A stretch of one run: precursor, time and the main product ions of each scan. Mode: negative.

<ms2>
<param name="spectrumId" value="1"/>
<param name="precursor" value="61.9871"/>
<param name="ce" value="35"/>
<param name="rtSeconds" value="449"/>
<mz>61.987 61.995</mz>
<intensity>100 19</intensity>
</ms2>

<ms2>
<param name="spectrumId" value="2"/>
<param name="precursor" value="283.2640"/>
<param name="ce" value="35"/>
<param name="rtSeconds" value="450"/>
<mz>71.013 98.024 108.081 147.092 149.108 159.092 171.092 177.066 177.103 189.103 193.098 195.077 206.106 207.114 221.129 224.116 265.120 283.264</mz>
<intensity>1 1 2 1 8 5 2 2 1 41 2 4 1 4 2 2 3 100</intensity>
</ms2>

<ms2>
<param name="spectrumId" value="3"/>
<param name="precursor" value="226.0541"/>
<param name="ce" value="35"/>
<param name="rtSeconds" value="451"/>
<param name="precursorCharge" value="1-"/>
<mz>50.042 57.033 61.987 63.961 65.014 79.960 92.049 93.033 125.898 127.896 141.001 156.012 186.017 217.770 226.054</mz>
<intensity>4 99 32 4 4 4 5 5 5 4 25 100 5 4 63</intensity>
</ms2>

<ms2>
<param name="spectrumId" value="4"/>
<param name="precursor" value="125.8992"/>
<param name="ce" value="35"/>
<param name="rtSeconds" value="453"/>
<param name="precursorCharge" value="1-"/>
<mz>55.661 61.268 67.230 68.839 73.294 80.165 82.331 83.869 85.365 125.899</mz>
<intensity>2 2 3 2 2 2 2 2 2 100</intensity>
</ms2>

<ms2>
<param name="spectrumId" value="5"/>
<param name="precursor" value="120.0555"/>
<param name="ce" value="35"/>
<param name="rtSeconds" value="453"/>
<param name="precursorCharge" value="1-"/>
<mz>61.987 65.997 82.055 90.891 91.118 93.045 103.919 120.056</mz>
<intensity>7 2 3 2 3 3 3 100</intensity>
</ms2>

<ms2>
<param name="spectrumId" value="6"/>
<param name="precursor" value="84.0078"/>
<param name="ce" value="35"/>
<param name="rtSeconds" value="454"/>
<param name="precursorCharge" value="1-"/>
<mz>67.045 84.008</mz>
<intensity>100 92</intensity>
</ms2>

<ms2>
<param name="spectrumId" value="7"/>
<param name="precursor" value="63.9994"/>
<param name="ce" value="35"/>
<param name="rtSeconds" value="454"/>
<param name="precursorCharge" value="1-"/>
<mz>63.961 63.991 63.999</mz>
<intensity>5 100 20</intensity>
</ms2>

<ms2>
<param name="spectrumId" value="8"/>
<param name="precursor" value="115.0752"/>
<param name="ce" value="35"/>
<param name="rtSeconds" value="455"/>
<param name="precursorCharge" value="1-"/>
<mz>59.013 71.013 71.049 73.040 74.992 97.930 111.121 115.075</mz>
<intensity>21 5 12 12 6 6 7 100</intensity>
</ms2>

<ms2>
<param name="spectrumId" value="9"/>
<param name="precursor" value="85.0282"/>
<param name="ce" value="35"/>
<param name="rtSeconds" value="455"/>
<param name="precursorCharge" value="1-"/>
<mz>50.951 69.959 75.987 83.030 85.028</mz>
<intensity>8 9 11 10 100</intensity>
</ms2>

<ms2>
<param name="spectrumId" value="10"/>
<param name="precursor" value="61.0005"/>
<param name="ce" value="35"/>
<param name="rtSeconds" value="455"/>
<mz>60.992</mz>
<intensity>100</intensity>
</ms2>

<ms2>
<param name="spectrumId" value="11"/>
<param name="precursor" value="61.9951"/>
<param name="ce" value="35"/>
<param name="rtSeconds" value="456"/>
<mz>61.987 61.995</mz>
<intensity>100 19</intensity>
</ms2>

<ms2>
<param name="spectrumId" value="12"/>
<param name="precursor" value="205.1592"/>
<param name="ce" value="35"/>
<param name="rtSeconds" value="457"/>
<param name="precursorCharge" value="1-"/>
<mz>56.995 59.984 61.987 72.968 79.956 123.901 125.899 166.054 189.128 205.159</mz>
<intensity>8 2 2 1 1 1 2 6 1 100</intensity>
</ms2>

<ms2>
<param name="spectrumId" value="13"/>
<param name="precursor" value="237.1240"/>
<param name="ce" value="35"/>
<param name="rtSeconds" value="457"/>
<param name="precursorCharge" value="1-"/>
<mz>60.896 61.987 74.055 96.091 127.004 127.071 136.862 186.896 193.134 237.124</mz>
<intensity>1 1 1 1 1 1 2 1 6 100</intensity>
</ms2>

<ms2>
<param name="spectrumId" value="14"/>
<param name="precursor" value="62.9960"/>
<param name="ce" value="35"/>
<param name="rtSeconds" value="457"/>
<mz>62.996</mz>
<intensity>100</intensity>
</ms2>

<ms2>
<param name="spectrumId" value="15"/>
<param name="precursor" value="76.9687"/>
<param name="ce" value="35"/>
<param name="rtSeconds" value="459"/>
<mz>59.966 59.984 76.969</mz>
<intensity>4 3 100</intensity>
</ms2>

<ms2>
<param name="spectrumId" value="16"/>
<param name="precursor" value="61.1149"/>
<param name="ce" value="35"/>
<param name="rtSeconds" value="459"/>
<mz>60.992</mz>
<intensity>100</intensity>
</ms2>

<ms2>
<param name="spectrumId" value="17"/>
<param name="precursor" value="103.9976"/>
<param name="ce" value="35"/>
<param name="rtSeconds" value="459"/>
<mz>57.957 60.008 74.933 80.092</mz>
<intensity>20 100 21 23</intensity>
</ms2>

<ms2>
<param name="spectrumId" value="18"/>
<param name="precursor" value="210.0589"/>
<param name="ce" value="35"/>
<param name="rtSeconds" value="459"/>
<mz>60.073 61.987 63.961 64.969 92.049 93.034 103.919 141.001 146.096 156.012 156.056 183.067 210.059</mz>
<intensity>2 1 13 17 9 2 1 69 2 57 1 2 100</intensity>
</ms2>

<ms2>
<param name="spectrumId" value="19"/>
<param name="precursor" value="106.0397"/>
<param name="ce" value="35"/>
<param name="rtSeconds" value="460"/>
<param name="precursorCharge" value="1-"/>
<mz>59.995 64.018 65.013 79.029 103.919 106.040</mz>
<intensity>4 11 16 1 1 100</intensity>
</ms2>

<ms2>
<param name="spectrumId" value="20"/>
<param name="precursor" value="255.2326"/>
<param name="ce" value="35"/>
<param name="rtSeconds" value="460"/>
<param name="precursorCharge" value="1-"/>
<mz>255.233</mz>
<intensity>100</intensity>
</ms2>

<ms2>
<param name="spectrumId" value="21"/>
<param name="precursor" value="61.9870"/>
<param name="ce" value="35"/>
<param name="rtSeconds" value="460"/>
<mz>61.987 61.995</mz>
<intensity>100 19</intensity>
</ms2>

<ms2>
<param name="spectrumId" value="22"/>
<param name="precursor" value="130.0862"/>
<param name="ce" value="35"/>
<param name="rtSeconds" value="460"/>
<mz>65.013 71.080 89.013 97.035 103.919 130.086</mz>
<intensity>8 2 3 1 4 100</intensity>
</ms2>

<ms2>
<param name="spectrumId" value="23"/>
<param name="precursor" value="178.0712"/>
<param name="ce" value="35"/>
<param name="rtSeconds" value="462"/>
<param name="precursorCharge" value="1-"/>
<mz>53.033 54.962 56.995 60.992 61.987 73.107 78.918 79.870 80.916 86.964 98.084 113.994 122.966 142.911 166.956</mz>
<intensity>12 11 20 82 16 11 84 13 100 13 13 11 13 12 18</intensity>
</ms2>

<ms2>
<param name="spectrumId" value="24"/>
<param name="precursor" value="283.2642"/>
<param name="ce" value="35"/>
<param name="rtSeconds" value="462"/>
<mz>61.987 149.107 159.092 189.103 195.077 207.113 265.119 283.264</mz>
<intensity>1 2 1 9 1 1 1 100</intensity>
</ms2>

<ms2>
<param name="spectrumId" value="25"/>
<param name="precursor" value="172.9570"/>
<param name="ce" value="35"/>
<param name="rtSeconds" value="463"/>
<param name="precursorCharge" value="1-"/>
<mz>76.969 90.970 91.029 132.056 146.035 154.946 155.946 172.957</mz>
<intensity>2 12 2 6 2 100 3 43</intensity>
</ms2>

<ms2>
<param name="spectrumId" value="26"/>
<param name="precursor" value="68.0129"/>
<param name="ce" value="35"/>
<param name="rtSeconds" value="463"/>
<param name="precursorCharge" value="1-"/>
<mz>50.002 57.401 62.348 63.696 65.997 68.013</mz>
<intensity>36 1 1 1 3 100</intensity>
</ms2>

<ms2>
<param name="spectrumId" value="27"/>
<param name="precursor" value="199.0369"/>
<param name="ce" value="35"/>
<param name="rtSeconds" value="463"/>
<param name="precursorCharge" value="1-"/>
<mz>61.987 65.013 78.958 79.956 93.000 115.021 123.011 125.000 132.983 133.032 152.995 171.006 180.943 180.999 199.037</mz>
<intensity>3 4 66 8 12 13 3 81 2 3 11 7 5 100 49</intensity>
</ms2>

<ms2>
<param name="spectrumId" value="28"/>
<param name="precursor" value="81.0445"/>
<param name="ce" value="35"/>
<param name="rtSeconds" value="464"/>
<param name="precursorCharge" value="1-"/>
<mz>64.018 65.013 72.940 73.882 81.045</mz>
<intensity>5 20 1 1 100</intensity>
</ms2>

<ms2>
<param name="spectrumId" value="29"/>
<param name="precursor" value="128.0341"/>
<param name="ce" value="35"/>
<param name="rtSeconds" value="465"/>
<mz>59.028 59.988 79.956 128.034</mz>
<intensity>2 2 3 100</intensity>
</ms2>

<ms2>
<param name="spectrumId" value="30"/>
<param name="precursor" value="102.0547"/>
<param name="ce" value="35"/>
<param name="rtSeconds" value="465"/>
<mz>61.987 65.011 73.028 102.055</mz>
<intensity>77 4 70 100</intensity>
</ms2>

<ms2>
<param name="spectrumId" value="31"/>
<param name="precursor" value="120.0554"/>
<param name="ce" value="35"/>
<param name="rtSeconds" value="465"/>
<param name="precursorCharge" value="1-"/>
<mz>60.964 61.987 62.949 65.013 77.054 81.934 87.980 94.992 103.919 103.926 120.056</mz>
<intensity>2 7 3 4 3 2 3 3 4 3 100</intensity>
</ms2>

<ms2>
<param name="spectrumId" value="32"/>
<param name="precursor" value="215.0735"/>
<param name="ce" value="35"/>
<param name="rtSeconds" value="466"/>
<mz>61.987 65.957 66.965 92.049 93.053 138.039 139.042 142.996 144.000 144.008 147.100 148.961 149.116 153.127 158.008 159.011 171.019 215.074</mz>
<intensity>1 10 23 3 3 2 2 4 5 5 9 1 13 1 2 3 1 100</intensity>
</ms2>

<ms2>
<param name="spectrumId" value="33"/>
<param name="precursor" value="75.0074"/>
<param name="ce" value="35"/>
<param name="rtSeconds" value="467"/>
<mz>54.666 59.363 59.966 61.742 64.344 68.062 69.982 71.110 72.114 75.008</mz>
<intensity>4 4 25 4 4 4 4 5 4 100</intensity>
</ms2>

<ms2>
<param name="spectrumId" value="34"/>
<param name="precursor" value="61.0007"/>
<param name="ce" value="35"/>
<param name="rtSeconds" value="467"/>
<mz>60.992</mz>
<intensity>100</intensity>
</ms2>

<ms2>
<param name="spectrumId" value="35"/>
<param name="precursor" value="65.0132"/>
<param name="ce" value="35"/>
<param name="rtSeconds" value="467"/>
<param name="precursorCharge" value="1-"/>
<mz>62.963 65.013</mz>
<intensity>1 100</intensity>
</ms2>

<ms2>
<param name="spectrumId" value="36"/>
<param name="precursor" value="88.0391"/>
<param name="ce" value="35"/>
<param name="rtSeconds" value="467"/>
<mz>59.689 60.373 62.171 62.285 68.909 88.039</mz>
<intensity>16 14 13 14 12 100</intensity>
</ms2>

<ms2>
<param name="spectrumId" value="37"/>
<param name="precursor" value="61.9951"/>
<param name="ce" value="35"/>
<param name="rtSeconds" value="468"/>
<mz>61.987 61.995</mz>
<intensity>100 18</intensity>
</ms2>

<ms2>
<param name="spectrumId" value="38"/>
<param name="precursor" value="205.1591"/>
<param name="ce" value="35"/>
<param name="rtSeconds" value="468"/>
<mz>56.995 59.984 61.987 79.956 119.049 123.901 125.899 161.060 166.054 189.128 205.159</mz>
<intensity>5 1 2 1 1 1 1 1 6 1 100</intensity>
</ms2>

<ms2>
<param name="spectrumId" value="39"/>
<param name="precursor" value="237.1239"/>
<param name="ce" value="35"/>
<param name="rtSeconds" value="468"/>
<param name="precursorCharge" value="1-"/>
<mz>73.079 79.970 112.148 136.862 149.849 150.128 193.134 237.124</mz>
<intensity>1 1 1 1 1 2 7 100</intensity>
</ms2>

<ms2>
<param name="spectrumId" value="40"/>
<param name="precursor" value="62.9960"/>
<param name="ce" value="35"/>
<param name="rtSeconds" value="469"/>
<mz>62.996</mz>
<intensity>100</intensity>
</ms2>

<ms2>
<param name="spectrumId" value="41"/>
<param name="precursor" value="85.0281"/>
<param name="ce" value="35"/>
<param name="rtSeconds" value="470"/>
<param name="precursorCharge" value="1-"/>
<mz>51.872 64.341 69.877 70.451 74.374 76.400 76.627 79.695 85.028</mz>
<intensity>11 15 11 11 10 11 10 11 100</intensity>
</ms2>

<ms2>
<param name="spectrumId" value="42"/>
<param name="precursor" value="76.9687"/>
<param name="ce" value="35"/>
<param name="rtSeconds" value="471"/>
<mz>59.966 59.984 76.969</mz>
<intensity>4 5 100</intensity>
</ms2>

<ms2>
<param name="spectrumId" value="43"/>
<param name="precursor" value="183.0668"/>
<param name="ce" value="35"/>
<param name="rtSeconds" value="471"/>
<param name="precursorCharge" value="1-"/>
<mz>61.987 63.961 72.953 76.990 80.916 83.043 94.919 103.919 122.893 138.909 139.076 142.040 143.048 156.056 157.051 175.038 181.211 183.067</mz>
<intensity>40 14 18 39 29 14 15 16 37 20 21 19 34 40 20 17 17 100</intensity>
</ms2>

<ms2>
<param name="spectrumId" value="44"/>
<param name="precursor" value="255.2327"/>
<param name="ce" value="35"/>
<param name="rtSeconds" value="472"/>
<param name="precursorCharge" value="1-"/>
<mz>221.173 255.233</mz>
<intensity>1 100</intensity>
</ms2>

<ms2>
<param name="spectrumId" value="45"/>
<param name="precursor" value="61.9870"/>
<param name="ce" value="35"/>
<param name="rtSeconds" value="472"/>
<mz>61.987 61.995</mz>
<intensity>100 16</intensity>
</ms2>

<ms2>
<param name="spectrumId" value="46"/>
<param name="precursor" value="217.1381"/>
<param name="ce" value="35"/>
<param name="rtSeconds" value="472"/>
<mz>59.086 146.132 160.903 203.962 212.058 213.085</mz>
<intensity>79 84 93 80 100 83</intensity>
</ms2>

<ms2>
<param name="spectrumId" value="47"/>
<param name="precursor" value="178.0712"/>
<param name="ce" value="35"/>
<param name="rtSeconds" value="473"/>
<mz>56.995 60.992 61.987 78.918 80.916 86.959 97.873 114.078 119.024 135.030</mz>
<intensity>5 100 6 33 40 4 4 4 6 10</intensity>
</ms2>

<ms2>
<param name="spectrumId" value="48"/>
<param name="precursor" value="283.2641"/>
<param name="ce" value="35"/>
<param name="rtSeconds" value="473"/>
<mz>61.987 166.053 189.103 283.264</mz>
<intensity>1 1 2 100</intensity>
</ms2>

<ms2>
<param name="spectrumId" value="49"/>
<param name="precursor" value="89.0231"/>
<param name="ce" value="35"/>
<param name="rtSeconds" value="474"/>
<mz>52.004 67.040 67.097 70.062 71.013 73.105 89.023</mz>
<intensity>2 2 2 3 3 3 100</intensity>
</ms2>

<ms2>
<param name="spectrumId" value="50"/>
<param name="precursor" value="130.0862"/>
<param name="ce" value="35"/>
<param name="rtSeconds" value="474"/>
<mz>61.890 64.925 65.013 81.924 81.976 88.018 89.013 103.919 106.942 130.086</mz>
<intensity>4 3 21 3 3 3 12 7 3 100</intensity>
</ms2>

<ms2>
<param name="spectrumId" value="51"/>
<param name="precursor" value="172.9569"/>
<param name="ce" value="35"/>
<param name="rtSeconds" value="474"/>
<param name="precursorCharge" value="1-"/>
<mz>65.013 67.029 76.969 81.045 90.970 91.029 94.979 119.024 132.056 146.035 146.071 154.946 155.946 172.957</mz>
<intensity>3 3 3 2 9 4 2 3 10 4 3 100 2 41</intensity>
</ms2>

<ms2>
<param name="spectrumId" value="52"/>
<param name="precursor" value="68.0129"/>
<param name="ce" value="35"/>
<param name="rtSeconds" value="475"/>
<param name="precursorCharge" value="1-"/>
<mz>50.002 61.919 65.997 68.013</mz>
<intensity>36 1 2 100</intensity>
</ms2>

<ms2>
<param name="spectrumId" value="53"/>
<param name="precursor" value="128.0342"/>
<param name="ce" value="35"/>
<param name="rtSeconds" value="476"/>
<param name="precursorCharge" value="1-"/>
<mz>53.912 55.086 63.896 66.983 69.969 70.038 73.971 79.956 82.029 84.044 128.034</mz>
<intensity>1 1 1 1 1 1 1 1 2 1 100</intensity>
</ms2>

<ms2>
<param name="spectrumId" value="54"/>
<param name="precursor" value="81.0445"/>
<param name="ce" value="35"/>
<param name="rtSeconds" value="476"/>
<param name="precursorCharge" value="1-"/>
<mz>64.018 65.013 67.013 73.046 81.045</mz>
<intensity>5 18 1 1 100</intensity>
</ms2>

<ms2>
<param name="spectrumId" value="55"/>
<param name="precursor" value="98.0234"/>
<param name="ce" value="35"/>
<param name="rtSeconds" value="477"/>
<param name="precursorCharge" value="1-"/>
<mz>54.009 63.089 70.059 70.073 70.901 95.979 98.024</mz>
<intensity>4 4 4 5 4 6 100</intensity>
</ms2>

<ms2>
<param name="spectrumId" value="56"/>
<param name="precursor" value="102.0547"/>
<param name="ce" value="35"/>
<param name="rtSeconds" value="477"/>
<mz>61.987 64.958 73.028 102.055</mz>
<intensity>56 5 55 100</intensity>
</ms2>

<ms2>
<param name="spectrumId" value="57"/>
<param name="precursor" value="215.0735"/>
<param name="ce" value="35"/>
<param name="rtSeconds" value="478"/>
<mz>64.969 65.957 66.965 92.049 93.053 93.976 138.039 139.042 142.996 144.000 144.008 147.100 149.116 158.007 159.010 171.019 172.003 215.074</mz>
<intensity>1 10 22 3 3 1 3 2 4 5 4 9 12 1 2 1 1 100</intensity>
</ms2>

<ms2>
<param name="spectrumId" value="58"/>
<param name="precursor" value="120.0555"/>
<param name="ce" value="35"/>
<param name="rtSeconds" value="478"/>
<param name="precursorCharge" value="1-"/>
<mz>61.987 79.029 103.919 120.056</mz>
<intensity>4 4 3 100</intensity>
</ms2>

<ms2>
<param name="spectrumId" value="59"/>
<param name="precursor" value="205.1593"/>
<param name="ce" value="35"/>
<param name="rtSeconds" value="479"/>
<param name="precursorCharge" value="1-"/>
<mz>56.995 59.984 61.987 79.956 119.049 123.901 125.899 161.060 164.970 166.054 205.159</mz>
<intensity>4 1 1 1 1 1 1 1 1 5 100</intensity>
</ms2>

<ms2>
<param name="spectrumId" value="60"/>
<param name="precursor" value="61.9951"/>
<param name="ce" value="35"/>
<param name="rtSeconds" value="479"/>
<mz>61.987 61.995</mz>
<intensity>100 16</intensity>
</ms2>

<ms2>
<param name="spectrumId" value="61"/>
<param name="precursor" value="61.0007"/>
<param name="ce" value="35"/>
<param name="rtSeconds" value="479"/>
<mz>60.992</mz>
<intensity>100</intensity>
</ms2>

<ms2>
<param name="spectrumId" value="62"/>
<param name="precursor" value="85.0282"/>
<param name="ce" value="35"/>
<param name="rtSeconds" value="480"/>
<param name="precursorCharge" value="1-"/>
<mz>57.961 77.951 85.028</mz>
<intensity>10 10 100</intensity>
</ms2>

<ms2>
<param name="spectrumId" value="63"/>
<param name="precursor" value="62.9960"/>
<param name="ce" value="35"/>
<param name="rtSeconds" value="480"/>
<mz>60.992 62.996</mz>
<intensity>1 100</intensity>
</ms2>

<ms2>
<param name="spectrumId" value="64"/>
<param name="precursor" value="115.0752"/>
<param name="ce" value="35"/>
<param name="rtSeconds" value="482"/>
<mz>50.903 59.013 67.002 67.084 71.013 71.049 72.941 73.001 73.040 73.043 79.890 85.050 87.064 97.028 115.075</mz>
<intensity>5 8 6 7 13 17 6 7 12 6 6 5 7 8 100</intensity>
</ms2>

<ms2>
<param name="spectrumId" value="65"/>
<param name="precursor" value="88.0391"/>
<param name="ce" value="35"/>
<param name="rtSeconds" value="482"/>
<mz>54.766 56.530 57.913 67.098 72.874 74.249 75.143 88.039</mz>
<intensity>13 14 13 12 15 13 12 100</intensity>
</ms2>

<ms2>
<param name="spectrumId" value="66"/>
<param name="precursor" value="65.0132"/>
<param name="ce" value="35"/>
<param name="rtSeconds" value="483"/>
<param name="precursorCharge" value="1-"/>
<mz>62.963 65.013</mz>
<intensity>1 100</intensity>
</ms2>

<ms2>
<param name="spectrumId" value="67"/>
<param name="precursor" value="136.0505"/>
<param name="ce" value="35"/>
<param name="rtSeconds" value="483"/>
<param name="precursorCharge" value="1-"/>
<mz>61.987 63.921 63.961 65.998 69.024 73.036 73.092 96.032 98.041 115.040 136.051</mz>
<intensity>56 34 78 49 39 39 45 49 36 33 100</intensity>
</ms2>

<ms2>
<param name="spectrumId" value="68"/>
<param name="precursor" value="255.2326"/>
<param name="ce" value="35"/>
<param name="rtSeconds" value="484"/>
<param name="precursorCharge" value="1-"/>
<mz>221.169 255.233</mz>
<intensity>1 100</intensity>
</ms2>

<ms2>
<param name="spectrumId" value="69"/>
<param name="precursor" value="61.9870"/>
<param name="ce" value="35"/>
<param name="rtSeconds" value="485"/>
<mz>61.987 61.995</mz>
<intensity>100 17</intensity>
</ms2>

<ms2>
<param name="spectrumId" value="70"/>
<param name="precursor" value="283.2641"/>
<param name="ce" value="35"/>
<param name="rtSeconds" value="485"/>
<mz>61.987 223.944 283.264</mz>
<intensity>1 1 100</intensity>
</ms2>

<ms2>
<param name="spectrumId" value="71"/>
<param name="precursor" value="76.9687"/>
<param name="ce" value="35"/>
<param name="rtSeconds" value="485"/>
<mz>59.966 59.984 76.969</mz>
<intensity>4 4 100</intensity>
</ms2>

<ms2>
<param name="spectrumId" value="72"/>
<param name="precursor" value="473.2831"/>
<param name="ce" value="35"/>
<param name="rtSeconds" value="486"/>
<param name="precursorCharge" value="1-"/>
<mz>128.961 205.160 218.195 302.016 320.937 457.251 473.283</mz>
<intensity>1 7 7 1 1 3 100</intensity>
</ms2>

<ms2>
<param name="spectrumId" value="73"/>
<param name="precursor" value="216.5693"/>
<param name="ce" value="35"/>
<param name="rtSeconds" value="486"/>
<mz>50.916 66.965 68.969 76.876 77.060 82.040 103.056 141.091 144.008 145.011</mz>
<intensity>50 100 63 55 57 58 62 61 99 59</intensity>
</ms2>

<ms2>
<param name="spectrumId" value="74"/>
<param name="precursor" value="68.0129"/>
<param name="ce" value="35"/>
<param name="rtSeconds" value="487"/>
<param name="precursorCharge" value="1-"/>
<mz>50.002 52.275 59.671 65.997 68.013</mz>
<intensity>33 1 1 3 100</intensity>
</ms2>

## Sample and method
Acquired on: Q Exactive
Run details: time: 12 hours; setting: Puget Sound seawater, 8 m depth, summer; dose: 90 nM; method: HILIC negative mode DDA; material: marine particulate matter on filter; treatment: 13C7,15N-labelled homarine; latitude and longitude as deposited: 48.15 N, 123.01 W
Dataset: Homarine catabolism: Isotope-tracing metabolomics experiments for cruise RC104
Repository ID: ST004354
